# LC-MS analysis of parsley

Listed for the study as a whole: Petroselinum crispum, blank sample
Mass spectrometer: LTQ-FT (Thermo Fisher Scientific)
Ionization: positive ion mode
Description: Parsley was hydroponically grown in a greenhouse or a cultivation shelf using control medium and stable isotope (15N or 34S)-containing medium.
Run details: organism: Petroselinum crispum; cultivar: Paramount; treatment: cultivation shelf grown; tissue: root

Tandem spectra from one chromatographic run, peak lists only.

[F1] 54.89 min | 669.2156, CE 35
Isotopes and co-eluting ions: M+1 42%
```
    652.3326 100%
    651.3054 76%
    491.3386 35%
    532.5632 27%
    463.4381 18%
    323.0789 17%
    649.0593 15%
    516.1909 15%
    589.4691 15%
    380.2817 14%
```

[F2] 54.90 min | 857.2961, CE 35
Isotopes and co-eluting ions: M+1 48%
```
    728.4340 100%
    839.3435 88%
    710.4335 79%
    581.4049 41%
    327.2930 40%
    838.3895 38%
    813.1574 26%
    455.2897 24%
    484.3196 21%
    821.5394 19%
```

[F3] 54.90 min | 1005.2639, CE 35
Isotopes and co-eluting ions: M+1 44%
```
    975.1707 100%
    519.1551 17%
    986.4807 15%
    987.2478 10%
    857.4683 9%
    337.2334 5%
    876.4977 4%
```

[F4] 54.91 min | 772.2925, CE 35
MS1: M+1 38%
```
    754.4451 100%
    736.2701 71%
    611.4125 56%
    625.3458 43%
    643.5115 33%
    753.7807 27%
    607.4272 24%
    593.4006 17%
    740.3748 16%
    718.3875 14%
```

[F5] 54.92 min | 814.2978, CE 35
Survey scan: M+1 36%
```
    685.2756 100%
    667.3480 61%
    796.5142 54%
    610.3809 18%
    592.3052 8%
    795.8145 8%
    739.3626 8%
    650.3185 6%
    649.3056 6%
    721.4167 5%
```

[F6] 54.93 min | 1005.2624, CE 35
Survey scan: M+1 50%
```
    975.2681 100%
    519.2017 17%
    987.2285 15%
    986.2563 11%
    875.5227 8%
    857.5331 4%
```

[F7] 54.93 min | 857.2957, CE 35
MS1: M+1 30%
```
    839.3234 100%
    727.3436 65%
    728.4031 56%
    581.3492 53%
    710.4382 51%
    599.3058 41%
    584.2878 28%
    550.5142 27%
    838.5161 18%
    509.4818 15%
```

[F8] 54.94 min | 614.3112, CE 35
```
    596.3610 100%
    595.4946 59%
    563.3010 55%
    564.3326 17%
    485.4357 17%
    449.3094 16%
    581.3860 13%
    582.4643 10%
    466.1151 9%
    577.4189 7%
```

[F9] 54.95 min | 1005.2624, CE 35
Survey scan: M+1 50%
```
    975.1621 100%
    519.1796 14%
    976.2504 13%
    987.2256 10%
```

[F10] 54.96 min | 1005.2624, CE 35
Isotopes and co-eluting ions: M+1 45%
```
    975.2179 100%
    976.2122 19%
    519.1819 18%
    987.1989 11%
```

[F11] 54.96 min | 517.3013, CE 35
```
    500.3557 100%
    483.4114 24%
    499.0940 16%
    388.4241 15%
    371.3792 14%
    387.3436 13%
    482.5871 13%
    354.3003 11%
    437.2929 10%
    353.2410 10%
```

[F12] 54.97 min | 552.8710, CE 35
```
    487.6772 100%
    478.9274 64%
    488.4728 58%
    534.3293 40%
    535.3889 38%
    543.3971 24%
    514.7911 23%
    515.8971 21%
    423.3491 18%
    450.3856 14%
```
